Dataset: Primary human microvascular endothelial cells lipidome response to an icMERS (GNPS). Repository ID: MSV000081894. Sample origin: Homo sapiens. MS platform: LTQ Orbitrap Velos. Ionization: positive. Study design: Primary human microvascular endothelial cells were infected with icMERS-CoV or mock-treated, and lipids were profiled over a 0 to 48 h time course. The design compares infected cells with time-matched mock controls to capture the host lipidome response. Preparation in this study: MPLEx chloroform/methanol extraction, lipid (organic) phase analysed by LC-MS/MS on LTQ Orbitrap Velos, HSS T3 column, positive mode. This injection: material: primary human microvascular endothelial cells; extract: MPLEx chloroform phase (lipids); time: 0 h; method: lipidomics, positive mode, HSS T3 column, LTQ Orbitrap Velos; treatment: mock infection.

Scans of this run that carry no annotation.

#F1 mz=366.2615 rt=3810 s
{"msms": [[92.9719, 197], [95.1318, 161], [110.9768, 170], [249.1697, 181], [264.8786, 179], [268.2903, 525], [321.2952, 251], [366.2664, 1000]]}

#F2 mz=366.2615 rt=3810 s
{"msms": [[95.0868, 126], [97.1307, 52], [111.0286, 109], [153.1127, 53], [171.1522, 59], [204.1813, 59], [207.2621, 78], [209.1943, 56], [212.1985, 76], [240.2394, 153], [243.1627, 63], [266.2009, 70], [267.2901, 61], [275.2505, 158], [282.3140, 100], [291.0208, 52], [292.2624, 76], [293.2814, 486], [305.3819, 90], [306.3263, 141], [307.2706, 67], [309.2305, 82], [311.2581, 76], [322.0313, 240], [324.3263, 66], [338.3969, 64], [348.3563, 1000], [349.3828, 748]]}

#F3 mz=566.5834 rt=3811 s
{"msms": [[98.0958, 24], [112.1115, 28], [267.2672, 1000], [280.2986, 81], [284.2938, 24], [294.3144, 65], [295.3000, 30], [296.2935, 36], [298.3093, 65], [300.3249, 47], [312.3249, 276], [548.5742, 477], [566.5848, 710]]}

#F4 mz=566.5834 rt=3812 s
{"msms": [[267.2827, 1000], [267.9204, 25], [280.3448, 41], [282.3004, 31], [294.3556, 61], [295.3315, 41], [298.3130, 137], [300.3600, 170], [312.3448, 340], [548.6210, 932], [549.5717, 110]]}

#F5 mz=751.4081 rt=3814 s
{"msms": [[184.0570, 70], [340.0291, 130], [364.3387, 34], [365.3369, 40], [377.4161, 78], [390.3105, 83], [391.2849, 46], [524.0920, 29], [538.2224, 29], [552.1512, 43], [566.2698, 55], [580.2862, 34], [594.2934, 44], [608.2663, 50], [610.7081, 26], [622.2558, 35], [627.5689, 23], [636.1880, 51], [650.4299, 38], [664.4634, 27], [695.6995, 81], [732.8169, 56], [734.3523, 1000], [735.0198, 33]]}

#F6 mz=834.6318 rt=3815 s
{"msms": [[91.0535, 37], [93.0692, 55], [95.0848, 69], [105.0692, 31], [107.0849, 45], [109.1006, 35], [119.0849, 42], [121.1005, 58], [131.0853, 22], [133.1005, 41], [135.1163, 34], [145.1003, 21], [147.1164, 23], [184.0726, 268], [294.3145, 23], [348.3610, 116], [363.2876, 34], [389.3033, 1000], [391.3205, 33], [392.2897, 28], [443.3498, 158], [446.3373, 211], [747.4857, 21]]}

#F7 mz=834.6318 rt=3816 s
{"msms": [[389.3043, 243], [392.2892, 132], [418.2976, 26], [443.3406, 79], [444.3299, 30], [446.3322, 1000], [449.3401, 29], [472.3132, 63], [474.3647, 26], [693.7332, 55], [816.6569, 199]]}

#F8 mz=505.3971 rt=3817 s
{"msms": [[123.1133, 71], [135.1465, 24], [137.1659, 92], [139.1281, 32], [153.1790, 36], [193.1628, 56], [211.0789, 40], [277.2946, 23], [295.3560, 42], [337.4152, 38], [365.3114, 56], [379.3758, 64], [401.6799, 22], [403.4617, 35], [407.4520, 40], [421.3808, 101], [429.3562, 24], [432.3479, 27], [435.4369, 46], [446.7658, 26], [447.4777, 42], [449.4504, 92], [459.6588, 25], [461.5557, 30], [469.5050, 81], [487.4829, 1000], [488.4202, 310]]}

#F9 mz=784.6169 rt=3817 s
{"msms": [[95.0849, 63], [97.1005, 46], [109.1006, 44], [111.1164, 25], [121.1007, 42], [123.1164, 31], [135.1163, 39], [149.1318, 31], [184.0728, 267], [265.2518, 23], [292.2988, 71], [311.2570, 52], [313.2726, 88], [321.3139, 43], [339.2880, 621], [348.3612, 48], [367.3195, 184], [390.2755, 153], [393.3344, 66], [395.3503, 1000], [418.3057, 33], [421.3664, 91], [446.3380, 109], [643.6008, 47]]}

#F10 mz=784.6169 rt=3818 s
{"msms": [[184.0633, 25], [292.2765, 23], [339.2718, 104], [364.2932, 82], [367.3342, 37], [390.2845, 1000], [390.9943, 31], [392.2729, 99], [393.3219, 49], [395.3768, 287], [418.3172, 198], [421.3526, 62], [446.3151, 707], [472.3358, 122], [474.3416, 68], [643.6161, 517], [766.0365, 27], [766.6796, 282]]}

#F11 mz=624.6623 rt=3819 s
{"msms": [[296.3379, 44], [368.4200, 90], [566.6246, 197], [588.7426, 74], [605.8860, 97], [606.7365, 1000], [607.7205, 423]]}

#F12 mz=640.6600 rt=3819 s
{"msms": [[186.1846, 16], [284.2934, 24], [296.3300, 188], [298.3089, 21], [299.3168, 43], [312.3247, 22], [340.3561, 16], [352.3922, 47], [384.3820, 20], [394.4395, 20], [408.4552, 48], [440.4444, 55], [454.4598, 125], [464.5179, 16], [468.4757, 74], [478.5334, 16], [482.4909, 60], [492.5492, 22], [496.5067, 46], [506.5633, 18], [510.5227, 53], [524.5376, 88], [538.5531, 107], [552.5690, 117], [566.5852, 91], [580.6006, 41], [622.6512, 149], [640.6572, 1000]]}

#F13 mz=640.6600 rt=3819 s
{"msms": [[284.3248, 30], [296.3169, 214], [298.3190, 31], [299.3077, 36], [312.3001, 42], [340.3610, 29], [352.4067, 56], [394.4333, 33], [408.4736, 73], [422.4857, 29], [440.4488, 68], [454.4522, 128], [464.5426, 27], [468.4818, 91], [478.5621, 37], [482.4851, 69], [492.5508, 34], [496.5126, 56], [510.5372, 72], [520.5755, 32], [522.5734, 27], [524.5469, 105], [538.5590, 135], [552.5790, 141], [566.6023, 113], [580.6179, 56], [604.6788, 47], [622.6408, 1000]]}

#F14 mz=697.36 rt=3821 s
{"msms": [[309.3144, 914], [310.2996, 767], [311.3386, 348], [312.2817, 55], [323.3313, 364], [340.0127, 99], [566.6439, 136], [585.4651, 26], [637.7023, 22], [639.6838, 27], [640.5710, 32], [641.5923, 121], [662.7875, 20], [669.7449, 26], [678.7205, 138], [679.9160, 623], [680.6304, 1000]]}

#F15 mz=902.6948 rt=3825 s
{"msms": [[184.0075, 1000], [309.3383, 59], [592.4640, 69], [717.6875, 63], [719.6672, 40], [761.7494, 66], [842.6677, 102], [843.6912, 51], [844.7836, 25], [883.8615, 31], [884.7906, 73], [885.8887, 68]]}

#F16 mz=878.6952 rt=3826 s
{"msms": [[184.0323, 1000], [184.9925, 24], [311.2645, 77], [564.4139, 28], [737.6863, 255], [819.7347, 65], [860.8893, 48]]}

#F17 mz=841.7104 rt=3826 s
{"msms": [[184.0666, 1000], [656.6633, 112], [700.7474, 21], [823.8057, 304]]}

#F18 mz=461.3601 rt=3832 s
{"msms": [[83.0860, 103], [85.1067, 418], [99.1309, 455], [123.1385, 21], [137.1736, 21], [141.1129, 920], [149.0892, 138], [155.1322, 694], [167.0913, 72], [191.1539, 36], [289.2520, 1000], [303.1364, 907], [307.1757, 461], [321.1718, 366], [351.4074, 20], [405.3816, 36], [442.4639, 22], [443.4448, 289], [444.4121, 72]]}

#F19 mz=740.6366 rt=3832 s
{"msms": [[95.0849, 69], [109.1006, 198], [123.1163, 33], [155.1061, 122], [173.1169, 20], [239.2360, 92], [266.2833, 141], [292.2993, 23], [294.3143, 170], [313.2723, 23], [322.3454, 53], [348.3608, 44], [370.4023, 30], [371.4061, 21], [439.3406, 47], [467.3712, 1000], [495.4026, 28], [551.5009, 427]]}

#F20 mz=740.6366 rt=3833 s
{"msms": [[294.3231, 24], [439.3606, 60], [453.3965, 22], [467.3524, 1000], [468.0405, 24], [495.5179, 23], [551.5194, 280]]}

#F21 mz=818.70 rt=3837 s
{"msms": [[124.9993, 52], [184.0727, 1000], [185.0761, 328], [186.0769, 234], [187.0803, 25]]}

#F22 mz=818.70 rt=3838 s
{"msms": [[184.0336, 1000], [185.0332, 368], [186.0337, 270], [187.0509, 25], [633.5967, 49], [800.6910, 352]]}

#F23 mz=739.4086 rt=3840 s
{"msms": [[251.3001, 22], [337.4045, 40], [340.0339, 240], [347.3815, 284], [365.3591, 1000], [593.7433, 69], [608.8071, 29], [614.7162, 78], [615.7399, 112], [619.7089, 44], [676.7485, 24], [683.6118, 32], [720.5768, 57], [722.2427, 624]]}

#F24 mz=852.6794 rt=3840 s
{"msms": [[184.0275, 1000], [483.5487, 44], [711.6381, 275], [792.6777, 58], [793.6528, 100], [834.8226, 25], [835.4708, 41]]}

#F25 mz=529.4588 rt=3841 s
{"msms": [[147.0435, 262], [165.0540, 1000], [175.1112, 64], [203.1060, 231], [221.1165, 617], [259.1682, 425]]}

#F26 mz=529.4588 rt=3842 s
{"msms": [[165.0798, 26], [203.1228, 46], [221.0857, 106], [259.1917, 1000], [277.1387, 86], [473.3858, 513]]}

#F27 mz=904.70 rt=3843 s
{"msms": [[184.0766, 1000], [185.0964, 86], [186.0743, 25], [309.2861, 25], [590.5933, 64], [719.7438, 23], [721.7173, 31], [763.7415, 52], [844.7165, 45], [845.7260, 75], [846.7589, 29], [869.9390, 30], [886.0492, 43], [886.9678, 84], [887.8211, 84]]}

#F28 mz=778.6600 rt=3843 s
{"msms": [[146.9813, 42], [184.0727, 1000], [185.0762, 227], [186.0770, 82], [654.6133, 497]]}

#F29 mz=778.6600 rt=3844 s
{"msms": [[184.0443, 305], [185.0457, 80], [186.0193, 27], [654.6415, 1000]]}

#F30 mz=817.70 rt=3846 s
{"msms": [[184.0781, 1000], [185.0732, 261], [186.0892, 90], [799.8057, 311]]}

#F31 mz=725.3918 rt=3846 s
{"msms": [[237.2935, 21], [333.3289, 226], [339.9594, 222], [351.3306, 1000], [361.3000, 27], [364.2303, 46], [365.2806, 39], [508.4739, 21], [538.5898, 24], [651.4520, 21], [669.6196, 92], [706.6046, 158], [707.7589, 402], [708.4083, 385]]}

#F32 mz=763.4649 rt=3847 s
{"msms": [[184.0833, 265], [185.0841, 30], [322.0254, 201], [389.4148, 386], [407.4273, 1000], [578.6133, 91], [620.7169, 35], [621.7121, 110], [622.7040, 131], [744.8326, 34], [745.9558, 148], [746.5710, 217]]}

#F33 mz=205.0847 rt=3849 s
{"msms": [[94.9755, 772], [124.9150, 1000], [129.9502, 815], [183.9278, 926]]}

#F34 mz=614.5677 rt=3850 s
{"msms": [[123.1166, 53], [219.0623, 58], [264.2672, 350], [271.7045, 56], [296.3282, 130], [297.3332, 119], [301.3274, 72], [324.3559, 85], [339.3784, 77], [352.0840, 60], [353.3947, 152], [370.3647, 160], [371.3687, 331], [384.3822, 256], [385.3851, 295], [392.3869, 280], [398.3940, 159], [399.4016, 369], [413.4180, 138], [427.4341, 225], [441.4482, 114], [455.4682, 81], [476.8367, 57], [482.5343, 62], [483.5348, 149], [529.2491, 58], [551.5925, 1000], [558.4086, 118]]}

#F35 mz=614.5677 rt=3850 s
{"msms": [[297.3654, 22], [313.2877, 537], [339.3747, 29], [341.3347, 562], [353.4245, 37], [384.4520, 29], [392.4582, 45], [398.4265, 22], [483.5651, 38], [550.6855, 26], [551.6706, 611], [558.6425, 31], [579.5510, 1000], [595.7141, 71], [596.6592, 173], [597.5485, 351]]}

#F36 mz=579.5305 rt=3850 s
{"msms": [[95.0848, 301], [97.1005, 135], [99.0797, 7], [109.1005, 236], [111.1162, 70], [123.1162, 139], [125.1319, 21], [137.1319, 73], [151.1473, 30], [165.1630, 23], [179.1787, 12], [221.2258, 20], [239.2359, 115], [249.2565, 19], [267.2669, 79], [579.5317, 1000]]}

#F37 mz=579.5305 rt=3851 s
{"msms": [[123.1201, 141], [137.1440, 175], [151.1348, 105], [179.2182, 51], [239.2198, 1000], [249.2401, 151], [267.2301, 808], [301.0431, 60], [560.5868, 256], [561.6025, 552], [562.6066, 265]]}

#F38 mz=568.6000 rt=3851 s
{"msms": [[254.2829, 7], [267.2673, 102], [268.2709, 120], [269.2739, 26], [282.2787, 11], [282.3149, 6], [296.3301, 98], [298.3091, 7], [300.2886, 15], [300.3250, 23], [312.3248, 24], [382.4037, 7], [508.5428, 8], [522.5589, 24], [549.5753, 5], [550.5920, 26], [568.6002, 1000]]}

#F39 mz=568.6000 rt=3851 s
{"msms": [[240.2443, 40], [254.2749, 54], [267.3153, 849], [268.2982, 1000], [269.2548, 103], [282.3087, 65], [296.3516, 411], [300.3497, 277], [301.3491, 148], [312.3431, 425], [382.4384, 41], [492.5623, 37], [506.5467, 42], [508.5444, 38], [522.6337, 145], [549.6024, 72], [550.6301, 444], [551.5996, 133]]}

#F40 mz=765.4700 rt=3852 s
{"msms": [[291.3598, 41], [307.3292, 35], [322.0213, 208], [323.0079, 122], [324.0474, 189], [389.3976, 323], [391.4577, 313], [407.3677, 1000], [409.4066, 780], [503.3498, 27], [509.2986, 30], [559.5135, 23], [579.5093, 36], [580.5538, 352], [619.6964, 135], [632.7067, 80], [641.7167, 187], [645.7231, 31], [666.9062, 24], [667.6253, 78], [681.5777, 23], [707.9308, 48], [709.5551, 243], [721.6757, 23], [730.8024, 56], [746.8056, 93], [747.7156, 351], [748.4565, 740]]}

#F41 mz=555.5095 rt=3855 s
{"msms": [[145.0831, 59], [155.1915, 23], [158.1443, 22], [173.0959, 272], [201.1101, 1000], [202.1091, 102], [217.2045, 22], [219.1064, 80], [243.2413, 62], [499.3547, 88], [520.5635, 54], [536.6160, 40], [537.5808, 128], [538.5952, 175]]}

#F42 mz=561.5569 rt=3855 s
{"msms": [[95.0848, 609], [97.1005, 470], [109.1006, 1000], [111.1163, 437], [113.0590, 201], [121.1007, 162], [123.1163, 906], [125.1319, 196], [135.1163, 154], [137.0953, 166], [137.1319, 876], [141.0906, 161], [149.1319, 146], [151.1112, 128], [151.1475, 482], [155.1061, 190], [163.1476, 171], [165.1266, 229], [165.1631, 356], [179.1423, 166], [179.1787, 273], [183.1373, 459], [193.1580, 130], [193.1942, 147], [207.1737, 186], [221.1895, 155], [249.2203, 147], [543.5483, 319]]}

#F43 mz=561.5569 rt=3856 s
{"msms": [[137.1368, 37], [165.1719, 39], [239.2008, 43], [253.1550, 43], [267.2456, 48], [281.2318, 54], [295.2096, 69], [309.2720, 71], [323.2738, 87], [333.3450, 50], [337.3051, 90], [351.3676, 106], [365.3418, 106], [375.3695, 35], [379.3546, 132], [393.3795, 137], [407.3852, 125], [421.3943, 137], [435.4299, 139], [449.4330, 98], [459.4219, 38], [463.4588, 117], [477.4959, 141], [491.4490, 74], [505.4778, 74], [515.5682, 45], [525.5466, 109], [543.5325, 1000]]}

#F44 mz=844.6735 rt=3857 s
{"msms": [[184.0544, 1000], [185.0394, 135], [659.6938, 26], [660.6768, 256], [827.7679, 52]]}

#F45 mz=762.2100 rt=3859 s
{"msms": [[147.0650, 71], [149.0442, 151], [151.0408, 54], [184.0726, 1000], [185.0761, 113], [221.0837, 99], [222.0839, 40], [223.0797, 59], [225.0424, 49], [281.0502, 132], [282.0505, 90], [283.0471, 187], [284.0484, 54], [299.0605, 82], [300.0606, 65], [301.0576, 121], [341.0172, 53], [342.0172, 45], [343.0139, 131], [344.0146, 44], [355.0684, 38], [357.0663, 84], [358.0664, 41], [359.0328, 52], [361.0251, 78], [417.0339, 90], [418.0328, 39], [419.0300, 51]]}

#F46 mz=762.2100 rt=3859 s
{"msms": [[184.0834, 595], [185.1334, 97], [281.0486, 560], [282.0548, 420], [283.0500, 886], [284.0800, 224], [285.0671, 172], [299.0566, 118], [301.1292, 139], [341.1349, 92], [343.0426, 138], [357.1190, 161], [417.1536, 95], [429.1418, 148], [430.1407, 182], [431.1375, 555], [432.1216, 299], [433.0750, 378], [503.0900, 131], [504.3483, 224], [505.1756, 836], [506.1832, 533], [507.1168, 1000], [577.6706, 160], [620.6520, 585], [621.6877, 365], [743.9025, 100], [745.1641, 188]]}

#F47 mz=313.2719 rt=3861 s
{"msms": [[57.0644, 38], [71.0818, 67], [81.0953, 321], [83.0914, 302], [95.1019, 357], [103.1346, 20], [109.0775, 320], [111.1290, 86], [123.1110, 227], [125.0313, 106], [137.1045, 178], [151.1774, 91], [181.0951, 21], [205.1536, 28], [221.2323, 119], [239.2233, 840], [253.1695, 35], [257.2376, 1000], [271.2137, 22], [281.3272, 42], [295.3306, 104]]}

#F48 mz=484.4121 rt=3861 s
{"msms": [[170.1900, 14], [232.1688, 629], [353.3960, 16], [356.3880, 29], [465.5205, 20], [484.4128, 1000]]}

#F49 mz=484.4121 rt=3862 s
{"msms": [[232.1743, 1000], [233.1548, 174], [466.5149, 142], [467.4686, 180]]}

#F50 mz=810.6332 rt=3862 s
{"msms": [[93.0693, 39], [95.0849, 132], [97.1006, 39], [107.0849, 41], [109.1007, 92], [119.0851, 26], [121.1007, 72], [123.1164, 48], [133.1007, 34], [135.1164, 55], [149.1319, 31], [184.0728, 714], [294.3144, 112], [311.2571, 34], [313.2728, 259], [337.2728, 292], [339.2880, 273], [362.2762, 26], [365.3034, 92], [376.3922, 33], [392.2910, 197], [393.3347, 99], [419.3505, 1000], [421.3661, 145], [447.3815, 83], [472.3532, 46], [474.3694, 52], [498.3687, 37]]}

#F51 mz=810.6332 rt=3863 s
{"msms": [[184.0651, 49], [294.3399, 51], [313.3176, 25], [337.2693, 46], [339.4101, 36], [364.3293, 61], [390.2902, 138], [392.3022, 1000], [393.3213, 39], [418.3488, 120], [419.3806, 458], [420.3994, 26], [421.3838, 55], [446.3539, 113], [447.4017, 46], [448.4132, 57], [449.3870, 102], [450.3614, 47], [472.3864, 321], [474.3976, 347], [498.3974, 318], [500.3898, 50], [542.3805, 23], [669.6653, 519], [751.6058, 29], [792.1008, 52], [792.7130, 318]]}
